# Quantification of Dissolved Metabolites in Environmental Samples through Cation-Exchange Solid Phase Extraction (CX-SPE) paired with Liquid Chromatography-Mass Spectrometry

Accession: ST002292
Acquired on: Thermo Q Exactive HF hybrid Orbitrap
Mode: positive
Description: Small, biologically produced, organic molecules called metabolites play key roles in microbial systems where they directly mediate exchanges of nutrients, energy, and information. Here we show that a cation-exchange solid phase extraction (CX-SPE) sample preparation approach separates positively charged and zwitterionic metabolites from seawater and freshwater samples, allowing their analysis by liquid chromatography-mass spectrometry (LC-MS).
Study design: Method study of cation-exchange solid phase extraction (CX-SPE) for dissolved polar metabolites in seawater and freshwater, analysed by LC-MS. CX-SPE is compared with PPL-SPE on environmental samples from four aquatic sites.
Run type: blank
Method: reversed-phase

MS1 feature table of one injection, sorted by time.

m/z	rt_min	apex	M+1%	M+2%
478.171	8.67	1.5e5	23	-
301.144	8.67	1.5e5	-	-
101.985	8.67	1.2e5	-	-
188.563	8.68	3.5e5	-	-
211.169	8.69	9.1e4	-	-
199.094	8.70	1.6e5	-	-
262.144	8.70	9.7e4	-	-
374.164	8.70	9.2e4	-	-
415.191	8.70	8.5e4	-	-
239.098	8.70	4.5e5	-	-
219.607	8.70	2.5e5	25	-
281.175	8.70	1.2e5	-	-
183.081	8.71	1.3e5	-	-
317.077	8.71	1.1e5	-	-
180.066	8.72	3.1e5	20	-
111.541	8.72	2.9e5	-	-
354.206	8.72	1.8e5	-	-
547.143	8.72	1.7e5	34	-
327.123	8.72	1.3e5	-	-
210.564	8.72	1.2e5	-	-
113.036	8.72	9.5e4	-	-
197.060	8.72	4.3e5	26	-
209.060	8.72	3.4e5	14	-
196.041	8.72	3.0e5	26	-
200.579	8.72	2.8e5	21	-
281.117	8.72	2.3e5	21	-
318.110	8.72	2.1e5	21	-
229.081	8.72	1.9e5	32	-
293.057	8.72	1.7e5	-	-
216.554	8.72	1.6e5	-	-
124.041	8.72	1.4e5	-	-
343.076	8.72	1.3e5	-	-
339.054	8.72	1.2e5	-	-
531.178	8.72	1.2e5	-	-
299.066	8.72	1.0e5	-	-
588.170	8.72	9.3e4	-	-
401.122	8.72	9.0e4	-	-
93.022	8.72	8.8e4	-	-
250.544	8.72	8.5e4	-	-
233.117	8.73	3.3e5	15	-
334.075	8.73	2.5e5	-	-
294.596	8.73	2.2e5	-	-
274.082	8.73	1.4e5	36	-
343.296	8.73	1.3e5	-	-
297.112	8.73	1.2e5	-	-
464.034	8.73	1.1e5	-	-
194.554	8.73	9.6e4	-	-
283.133	8.73	2.2e5	19	-
328.191	8.73	1.4e5	-	-
265.122	8.74	2.5e5	20	-
293.581	8.75	1.3e5	31	-
333.264	8.76	5.8e5	22	-
297.243	8.76	3.1e5	19	-
157.029	8.76	1.6e5	-	-
355.246	8.76	1.1e5	-	-
315.253	8.76	1.1e5	-	-
239.070	8.76	3.0e5	19	-
279.232	8.76	2.6e5	17	-
247.133	8.76	2.6e5	-	-
227.135	8.76	2.6e5	29	-
245.117	8.76	1.9e5	-	-
269.117	8.76	1.8e5	28	-
187.047	8.77	5.0e5	21	-
292.573	8.77	4.8e5	41	-
167.070	8.77	3.4e5	12	-
149.060	8.77	1.0e5	-	-
273.075	8.77	9.3e4	-	-
364.076	8.77	8.3e4	-	-
275.068	8.77	3.7e5	18	-
298.144	8.77	2.4e5	21	-
196.052	8.77	2.1e5	-	-
389.058	8.77	1.2e5	-	-
228.073	8.77	1.1e5	-	-
313.086	8.77	9.5e4	-	-
188.563	8.78	3.5e5	13	-
332.060	8.78	2.8e5	26	-
105.034	8.78	2.3e5	-	-
293.588	8.78	1.9e5	29	-
584.139	8.78	1.3e5	48	-
338.077	8.78	1.2e5	-	-
199.571	8.78	1.2e5	-	-
335.128	8.78	1.1e5	-	-
251.107	8.78	1.0e5	-	-
378.065	8.78	9.4e4	-	-
179.058	8.78	8.9e4	-	-
295.133	8.78	1.8e5	30	-
286.180	8.80	1.5e5	-	-
291.136	8.80	1.5e5	-	-
215.594	8.80	8.7e4	-	-
342.191	8.82	1.0e5	-	-
102.092	8.84	2.0e5	-	-
279.102	8.84	1.5e5	23	-
230.248	8.84	1.1e5	-	-
275.107	8.84	8.8e4	-	-
235.112	8.84	1.4e5	-	-
314.139	8.84	8.5e4	-	-
348.127	8.85	1.4e5	-	-
303.069	8.85	1.1e5	-	-
320.095	8.85	1.0e5	-	-
399.210	8.85	1.6e5	28	-
325.051	8.85	8.3e4	-	-
331.191	8.86	1.3e5	28	-
289.144	8.86	1.2e5	-	-
194.554	8.87	9.9e4	-	-
271.097	8.88	1.7e5	-	-
309.149	8.90	8.5e4	-	-
447.347	8.91	9.6e4	-	-
283.097	8.92	1.3e5	-	-
251.107	8.93	3.2e5	18	-
339.153	8.93	2.0e5	22	-
261.058	8.93	2.0e5	20	-
265.086	8.93	8.3e4	-	-
215.576	8.93	8.6e4	-	-
308.259	8.94	1.1e5	-	-
474.210	8.95	2.5e5	-	-
362.124	8.95	9.8e4	-	-
314.185	8.96	3.5e5	23	-
135.097	8.96	1.5e5	-	-
192.096	8.96	1.2e5	-	-
223.112	8.97	1.2e5	-	-
207.174	8.99	9.9e4	-	-
207.607	9.00	8.5e4	-	-
319.133	9.00	2.1e5	25	-
219.117	9.01	3.3e5	18	-
124.041	9.01	1.2e5	-	-
165.070	9.01	1.0e5	-	-
367.086	9.01	5.4e5	21	-
195.070	9.01	3.0e5	17	-
181.557	9.01	2.0e5	22	-
403.133	9.01	1.5e5	25	-
382.238	9.01	1.4e5	-	-
302.106	9.01	1.1e5	-	-
288.098	9.01	1.1e5	-	-
300.160	9.02	1.4e5	-	-
210.056	9.02	1.3e5	38	-
194.081	9.02	1.2e5	-	-
319.191	9.04	1.1e5	-	-
343.133	9.05	1.4e5	-	-
168.010	9.06	8.8e4	-	-
318.281	9.07	9.0e4	-	-
437.044	9.07	8.8e4	-	-
103.032	9.08	2.3e5	-	-
188.563	9.09	4.2e5	-	-
102.092	9.09	2.3e5	-	-
295.133	9.10	1.8e5	-	-
251.107	9.10	1.4e5	20	-
209.190	9.10	1.3e5	-	-
231.251	9.11	1.0e5	-	-
326.175	9.11	9.5e4	-	-
208.615	9.11	8.6e4	-	-
111.021	9.11	4.1e5	-	-
221.576	9.11	1.1e5	-	-
272.259	9.11	9.5e4	-	-
245.117	9.12	9.4e4	-	-
393.286	9.12	4.4e5	21	-
376.260	9.12	2.4e5	28	-
421.318	9.12	1.7e5	26	-
272.222	9.12	1.3e5	-	-
257.117	9.12	8.4e4	-	-
102.092	9.14	2.3e5	-	-
271.097	9.15	1.2e5	-	-
460.212	9.16	1.1e5	31	-
229.122	9.18	1.5e5	-	-
289.176	9.20	9.1e4	-	-
339.153	9.20	3.8e5	20	-
303.159	9.20	1.7e5	22	-
247.133	9.20	8.8e4	-	-
334.234	9.21	8.8e4	-	-
448.218	9.21	3.7e5	25	-
440.171	9.21	1.9e5	28	-
431.192	9.21	1.2e5	-	-
331.133	9.22	2.4e5	23	-
476.250	9.22	1.7e5	-	-
295.191	9.22	1.5e5	20	-
453.173	9.22	9.5e4	-	-
188.563	9.24	4.0e5	-	-
253.086	9.24	2.1e5	19	-
269.117	9.24	2.1e5	19	-
251.107	9.24	1.7e5	20	-
209.077	9.25	1.4e5	-	-
171.006	9.27	2.5e5	-	-
289.144	9.29	1.7e5	-	-
460.194	9.31	1.3e5	23	-
173.030	9.33	5.4e5	-	-
259.133	9.34	9.7e4	-	-
156.984	9.34	3.3e5	-	-
272.258	9.36	4.1e5	-	-
94.546	9.37	1.3e5	-	-
498.176	9.37	1.3e5	32	-
273.262	9.37	8.4e4	-	-
304.191	9.38	2.0e5	16	-
253.122	9.38	1.1e5	-	-
278.248	9.40	2.7e5	-	-
242.177	9.40	1.1e5	-	-
111.021	9.42	4.3e5	-	-
237.127	9.43	5.1e5	19	-
348.217	9.43	3.5e5	25	-
222.583	9.43	2.5e5	24	-
305.115	9.43	1.7e5	-	-
170.096	9.43	1.3e5	-	-
